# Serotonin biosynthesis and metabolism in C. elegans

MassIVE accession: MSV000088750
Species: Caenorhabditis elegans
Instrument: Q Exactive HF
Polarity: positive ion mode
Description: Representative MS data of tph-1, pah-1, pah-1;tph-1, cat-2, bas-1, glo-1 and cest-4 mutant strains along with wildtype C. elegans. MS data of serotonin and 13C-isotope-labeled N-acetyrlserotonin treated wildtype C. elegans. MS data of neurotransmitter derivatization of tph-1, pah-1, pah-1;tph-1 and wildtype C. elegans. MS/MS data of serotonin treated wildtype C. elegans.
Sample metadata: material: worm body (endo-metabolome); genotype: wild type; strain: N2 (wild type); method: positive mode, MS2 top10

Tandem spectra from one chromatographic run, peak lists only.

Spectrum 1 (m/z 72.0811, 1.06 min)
53.0392 (5)
55.0548 (100)
56.0501 (6)
57.0579 (36)
72.0812 (66)

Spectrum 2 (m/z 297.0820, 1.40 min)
70.9988 (4)
71.9390 (3)
73.0471 (9)
84.0448 (4)
91.0576 (16)
91.0911 (3)
140.0021 (12)
158.0126 (5)
167.9969 (5)
178.9493 (4)
186.0077 (20)
204.0180 (30)
218.8278 (4)
225.0433 (7)
251.0341 (4)
265.0192 (9)
266.9990 (17)
269.0439 (9)
281.0506 (100)
283.0302 (84)
289.1205 (4)
297.0821 (10)

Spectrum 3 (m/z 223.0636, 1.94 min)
91.0577 (5)
121.1014 (4)
134.0270 (11)
173.7889 (4)
207.0320 (12)
209.0116 (8)
223.0635 (100)

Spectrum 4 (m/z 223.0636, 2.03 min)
91.0574 (6)
108.9985 (4)
118.9426 (4)
125.0107 (3)
134.0271 (11)
139.0503 (6)
194.9936 (4)
207.0321 (7)
209.0019 (4)
209.0114 (6)
223.0635 (100)

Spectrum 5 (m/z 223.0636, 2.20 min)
66.9357 (3)
84.0447 (3)
84.9602 (3)
91.0577 (4)
134.0271 (10)
174.8769 (3)
176.0703 (4)
179.8540 (3)
207.0317 (9)
209.0118 (6)
223.0637 (100)

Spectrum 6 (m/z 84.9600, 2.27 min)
56.9654 (100)
57.0341 (3)
57.0705 (3)
57.9354 (4)
67.0548 (5)
67.9354 (3)
71.9523 (57)
84.9600 (66)

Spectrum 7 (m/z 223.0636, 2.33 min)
60.8921 (3)
116.1162 (3)
134.0272 (5)
140.9424 (3)
171.9240 (4)
181.0610 (7)
207.0316 (7)
209.0109 (7)
223.0635 (100)

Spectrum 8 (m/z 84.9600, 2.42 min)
56.9654 (100)
57.0341 (4)
57.0705 (3)
57.9354 (6)
67.0547 (4)
67.9354 (3)
71.9523 (53)
84.9600 (63)

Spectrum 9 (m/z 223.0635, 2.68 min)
134.0273 (4)
139.0504 (10)
157.9744 (2)
160.0757 (5)
162.0551 (11)
176.0707 (6)
177.0658 (8)
181.0607 (4)
188.0707 (56)
205.0612 (15)
205.0973 (68)
206.0813 (100)
207.0320 (8)
209.0121 (4)
223.0631 (55)

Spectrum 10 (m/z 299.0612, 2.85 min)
91.0576 (1)
160.0758 (1)
172.0757 (15)
201.1024 (4)
208.8833 (1)
266.9984 (1)
280.8674 (1)
281.0507 (12)
283.0306 (4)
283.0478 (1)
285.0097 (1)
285.0284 (1)
299.0616 (100)

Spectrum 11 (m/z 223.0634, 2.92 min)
69.8808 (4)
106.9491 (4)
134.0274 (7)
207.0318 (12)
223.0638 (100)

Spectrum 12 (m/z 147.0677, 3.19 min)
55.9350 (16)
70.9583 (6)
87.9449 (3)
88.9687 (14)
90.9479 (2)
105.9552 (5)
123.9657 (3)
128.9508 (100)
128.9711 (6)
147.0681 (78)

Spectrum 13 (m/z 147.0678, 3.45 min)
55.9350 (18)
70.9583 (7)
87.9448 (2)
88.9687 (15)
90.9479 (2)
105.9552 (5)
123.9657 (4)
128.9509 (100)
128.9711 (6)
147.0681 (34)

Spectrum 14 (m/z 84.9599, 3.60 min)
56.9654 (100)
57.0705 (3)
57.9354 (4)
67.0547 (4)
71.9523 (53)
84.9600 (60)

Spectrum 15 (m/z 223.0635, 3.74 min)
52.9142 (2)
53.0222 (2)
57.9693 (2)
72.8903 (2)
73.0470 (3)
88.8651 (3)
91.0576 (5)
93.0154 (3)
107.1319 (3)
120.8642 (3)
134.0268 (3)
161.9227 (3)
176.0705 (15)
207.0317 (6)
209.0117 (6)
223.0636 (100)

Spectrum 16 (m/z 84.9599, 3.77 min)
56.9654 (100)
57.0705 (3)
57.9354 (4)
67.0547 (5)
71.9523 (52)
84.9600 (64)

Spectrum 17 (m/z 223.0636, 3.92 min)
57.0680 (2)
73.0470 (3)
74.9979 (3)
91.0576 (5)
134.0270 (5)
176.0705 (7)
194.8933 (3)
207.0318 (10)
223.0637 (100)

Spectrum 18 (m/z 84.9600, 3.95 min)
56.9654 (100)
57.0705 (3)
57.9354 (4)
67.0547 (3)
71.9523 (55)
84.9600 (68)

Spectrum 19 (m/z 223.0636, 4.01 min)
55.0099 (3)
78.0079 (3)
90.0310 (3)
91.0577 (7)
92.0333 (5)
155.8172 (3)
176.0704 (6)
197.0427 (3)
204.9132 (4)
207.0321 (9)
209.0124 (7)
223.0638 (100)

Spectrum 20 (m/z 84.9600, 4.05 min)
56.9654 (100)
57.0705 (3)
57.9354 (4)
67.0547 (3)
71.9523 (57)
84.9600 (68)

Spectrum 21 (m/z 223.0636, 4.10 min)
82.9884 (3)
91.0576 (7)
162.0551 (68)
168.1329 (3)
207.0324 (10)
209.0118 (5)
223.0636 (100)

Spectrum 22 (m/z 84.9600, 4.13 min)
56.9654 (100)
57.0705 (3)
57.9354 (4)
67.0548 (4)
71.9523 (49)
84.9601 (58)

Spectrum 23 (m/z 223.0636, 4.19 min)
162.0551 (100)
191.0815 (2)
223.0636 (18)

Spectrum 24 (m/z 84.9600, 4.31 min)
56.9654 (100)
57.0705 (3)
57.9354 (4)
67.0547 (4)
67.9354 (2)
71.9523 (56)
84.9600 (65)

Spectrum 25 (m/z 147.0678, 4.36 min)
55.9350 (17)
70.9583 (7)
87.9448 (2)
88.9687 (13)
90.9479 (2)
105.9552 (4)
123.9656 (3)
128.9508 (100)
128.9710 (5)
147.0680 (6)

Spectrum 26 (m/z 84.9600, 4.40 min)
56.9654 (100)
57.0341 (2)
57.0705 (3)
57.9354 (4)
67.0547 (4)
67.9354 (2)
71.9523 (54)
84.9600 (62)

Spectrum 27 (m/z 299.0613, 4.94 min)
73.0471 (1)
91.0576 (1)
226.8936 (1)
236.0816 (1)
254.0921 (3)
265.0195 (1)
266.9991 (1)
281.0506 (15)
281.1035 (2)
283.0305 (4)
283.0466 (1)
285.0094 (1)
299.0615 (100)

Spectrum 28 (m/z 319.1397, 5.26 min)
87.0554 (8)
133.0608 (20)
160.0763 (85)
161.0791 (10)
173.0791 (12)
187.0868 (15)
189.1022 (18)
190.1058 (33)
200.9720 (7)
204.1135 (14)
215.0235 (5)
216.9671 (5)
234.9768 (8)
244.9616 (26)
262.9724 (17)
272.0914 (4)
273.0287 (8)
291.0397 (35)
296.0435 (5)
301.1168 (4)
302.1224 (13)
319.1399 (100)

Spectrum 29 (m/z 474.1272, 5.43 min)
173.0710 (100)
232.1080 (81)
415.0901 (10)
474.1274 (45)

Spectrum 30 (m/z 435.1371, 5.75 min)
187.0867 (3)
214.0476 (11)
273.0844 (33)
376.1003 (17)
435.1375 (100)

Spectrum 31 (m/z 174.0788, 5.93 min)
109.9489 (1)
113.9639 (1)
118.9675 (2)
130.9666 (1)
132.9651 (1)
146.0602 (17)
147.0679 (1)
148.9771 (1)
150.9754 (1)
157.0762 (1)
159.0682 (1)
174.0790 (100)

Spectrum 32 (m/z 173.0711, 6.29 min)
57.0705 (1)
89.9401 (1)
90.9036 (1)
107.9506 (2)
108.9508 (1)
113.9637 (1)
125.9612 (1)
127.0058 (1)
129.0215 (4)
130.9665 (3)
131.9299 (2)
131.9669 (2)
131.9703 (1)
146.0603 (1)
148.9772 (3)
149.9405 (3)
149.9783 (1)
149.9802 (2)
155.0008 (15)
155.0606 (1)
159.0679 (1)
173.0711 (100)

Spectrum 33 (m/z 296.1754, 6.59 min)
137.1075 (37)
160.0758 (19)
296.1756 (100)

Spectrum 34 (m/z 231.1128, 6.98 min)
72.0813 (3)
146.0602 (2)
160.0758 (4)
170.0599 (2)
171.0678 (2)
172.0757 (21)
185.0837 (7)
189.1024 (6)
199.0992 (3)
214.1228 (100)
231.1128 (30)

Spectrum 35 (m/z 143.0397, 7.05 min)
55.0548 (2)
60.9583 (4)
78.9974 (6)
83.0859 (3)
93.0368 (2)
97.0078 (26)
97.1015 (3)
102.0132 (10)
102.0219 (3)
115.0575 (5)
118.9674 (4)
119.9511 (3)
119.9676 (3)
120.0237 (100)
133.0679 (4)

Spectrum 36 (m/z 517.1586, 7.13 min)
58.9344 (3)
160.0758 (90)
172.0311 (3)
201.0762 (5)
201.1028 (3)
202.0867 (7)
219.1129 (100)
224.9250 (4)
230.9630 (4)
250.0864 (14)
255.1133 (11)
267.1129 (7)
276.0559 (3)
309.1235 (27)
337.2101 (3)
401.1716 (10)
499.1464 (5)
517.1586 (14)

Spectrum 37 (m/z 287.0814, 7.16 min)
100.0757 (1)
160.0758 (21)
174.0915 (2)
190.0864 (7)
191.0811 (1)
202.0868 (1)
233.8833 (1)
234.8912 (1)
238.8752 (1)
247.8801 (1)
252.8731 (3)
255.1129 (2)
270.1481 (1)
287.0814 (100)

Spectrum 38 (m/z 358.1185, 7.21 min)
72.0812 (1)
86.0968 (1)
146.0604 (1)
157.0611 (1)
160.0758 (20)
199.0717 (1)
213.0661 (3)
228.1138 (1)
239.0817 (5)
245.0921 (20)
256.1081 (21)
267.0770 (2)
284.1019 (1)
298.1186 (2)
299.1026 (5)
316.1291 (37)
340.1293 (1)
358.1186 (100)

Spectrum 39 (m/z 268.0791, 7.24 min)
71.9893 (2)
73.0472 (4)
77.0421 (2)
91.0577 (3)
93.0370 (3)
136.0616 (2)
151.0368 (96)
159.0677 (3)
160.0755 (3)
208.0583 (7)
221.9050 (3)
236.0531 (98)
245.2302 (6)
250.0857 (2)
251.1259 (4)
268.0792 (100)

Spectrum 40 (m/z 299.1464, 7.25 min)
72.0454 (2)
86.0968 (2)
91.0576 (3)
113.0914 (2)
136.0393 (2)
160.0760 (8)
164.0709 (3)
169.0839 (13)
185.0711 (3)
200.0706 (2)
281.0508 (39)
283.0310 (15)
285.0089 (3)
292.0173 (2)
299.1469 (100)

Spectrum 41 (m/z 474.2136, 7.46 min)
86.0968 (1)
146.0601 (3)
156.0769 (2)
160.0759 (72)
187.0864 (3)
232.1079 (1)
239.0817 (5)
241.0972 (2)
245.0911 (2)
256.1079 (11)
270.1236 (3)
315.1443 (6)
386.1497 (3)
398.1505 (3)
416.2338 (9)
474.2141 (100)

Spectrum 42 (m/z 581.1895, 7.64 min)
55.0548 (2)
81.0337 (2)
83.0495 (14)
120.0445 (100)
121.0649 (3)
202.0866 (8)
257.1278 (4)
328.1180 (5)
444.1060 (5)
483.2126 (6)
581.1897 (39)

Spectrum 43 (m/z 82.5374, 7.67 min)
53.0029 (9)
53.0392 (5)
55.0549 (100)
58.9984 (6)
60.0221 (3)
62.0243 (2)
71.0296 (37)
77.0088 (5)
80.0348 (10)
80.0579 (10)

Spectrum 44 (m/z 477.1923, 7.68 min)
160.0758 (32)
318.1236 (84)
477.1925 (100)

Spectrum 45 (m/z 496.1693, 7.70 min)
240.0868 (1)
241.0947 (10)
385.1363 (1)
403.1475 (26)
496.1694 (100)

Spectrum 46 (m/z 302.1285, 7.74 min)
64.9119 (2)
125.0623 (2)
157.0766 (3)
160.0758 (8)
161.0788 (2)
185.0711 (13)
206.8879 (5)
223.9308 (2)
224.8984 (4)
237.9088 (7)
248.1407 (2)
256.0970 (4)
278.8721 (3)
302.1288 (100)

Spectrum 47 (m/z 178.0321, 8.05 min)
58.0656 (2)
119.0492 (7)
134.0601 (12)
136.0759 (4)
144.0445 (2)
146.0235 (2)
146.0601 (3)
151.0212 (3)
160.0761 (3)
161.0790 (91)
178.0322 (100)

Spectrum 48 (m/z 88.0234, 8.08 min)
56.9654 (33)
57.9355 (19)
62.9902 (9)
67.9523 (9)
69.9344 (18)
70.0656 (100)
70.0737 (33)
70.9422 (26)
74.9379 (61)
79.9266 (9)
81.0006 (21)
88.0218 (12)

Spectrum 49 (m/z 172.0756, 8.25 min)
71.9297 (4)
72.9375 (2)
89.9401 (19)
107.9505 (35)
125.9611 (23)
130.9665 (100)
148.9771 (96)
172.0757 (10)

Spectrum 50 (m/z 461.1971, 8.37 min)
160.0757 (32)
302.1285 (90)
461.1973 (100)

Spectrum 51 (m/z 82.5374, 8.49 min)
53.0029 (10)
53.0392 (5)
55.0549 (100)
58.9983 (4)
60.0220 (2)
71.0296 (36)
77.0088 (3)
80.0348 (11)
80.0580 (12)

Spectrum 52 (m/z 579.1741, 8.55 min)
97.0287 (6)
119.0492 (48)
127.0392 (3)
137.0599 (17)
160.0758 (72)
177.1025 (3)
201.1021 (3)
202.0866 (8)
219.1129 (100)
226.0865 (4)
245.0810 (3)
250.0860 (14)
255.1123 (8)
263.0913 (11)
267.1127 (5)
268.0970 (4)
285.1237 (6)
309.1232 (31)
327.1340 (5)
361.0687 (9)
463.1876 (8)
579.1745 (17)

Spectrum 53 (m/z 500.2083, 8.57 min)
160.0758 (22)
341.1396 (91)
500.2087 (100)

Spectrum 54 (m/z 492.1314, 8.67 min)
80.9225 (2)
89.0685 (2)
98.9844 (4)
121.0650 (6)
132.8983 (2)
160.0762 (3)
172.9964 (3)
177.0103 (2)
177.8360 (2)
182.0496 (52)
194.0496 (36)
201.1024 (8)
202.1062 (6)
250.1120 (88)
330.1068 (15)
336.2136 (2)
337.8039 (4)
405.3138 (3)
424.0688 (4)
486.8142 (3)
492.1314 (100)

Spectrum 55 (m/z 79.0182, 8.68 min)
51.0236 (11)
53.0028 (13)
53.0392 (55)
56.3080 (3)
56.9654 (65)
57.9354 (9)
58.5052 (11)
61.0112 (25)
62.0190 (9)
62.9905 (5)
63.9983 (100)
67.5104 (36)
68.3028 (4)
74.9382 (5)
76.5156 (34)
79.0216 (100)

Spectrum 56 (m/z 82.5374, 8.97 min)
53.0029 (10)
53.0392 (5)
55.0549 (100)
58.9984 (5)
71.0296 (32)
77.0088 (4)
80.0347 (11)
80.0580 (8)

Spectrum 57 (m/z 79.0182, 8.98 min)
51.0236 (14)
53.0028 (15)
53.0392 (57)
53.7925 (3)
55.0185 (8)
56.9654 (90)
57.9353 (7)
58.5052 (7)
59.6221 (4)
61.0112 (25)
62.0191 (12)
63.9983 (100)
67.5104 (30)
70.0159 (4)
70.7175 (4)
70.7750 (4)
76.5156 (30)
77.0391 (9)
79.0216 (95)

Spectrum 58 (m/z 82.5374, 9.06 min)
53.0029 (8)
53.0392 (5)
55.0549 (100)
58.9984 (6)
71.0296 (24)
77.0088 (4)
80.0348 (8)
80.0581 (11)

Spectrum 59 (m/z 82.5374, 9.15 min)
53.0028 (9)
53.0392 (4)
54.0425 (2)
55.0549 (100)
58.9984 (5)
60.0221 (2)
71.0296 (29)
77.0087 (2)
80.0347 (10)
80.0579 (11)

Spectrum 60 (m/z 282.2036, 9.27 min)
132.0446 (3)
133.0479 (4)
148.0218 (3)
149.0250 (3)
164.0166 (30)
165.0200 (27)
218.0662 (6)
231.8996 (3)
234.1109 (24)
236.0768 (5)
265.0749 (100)
282.2042 (25)
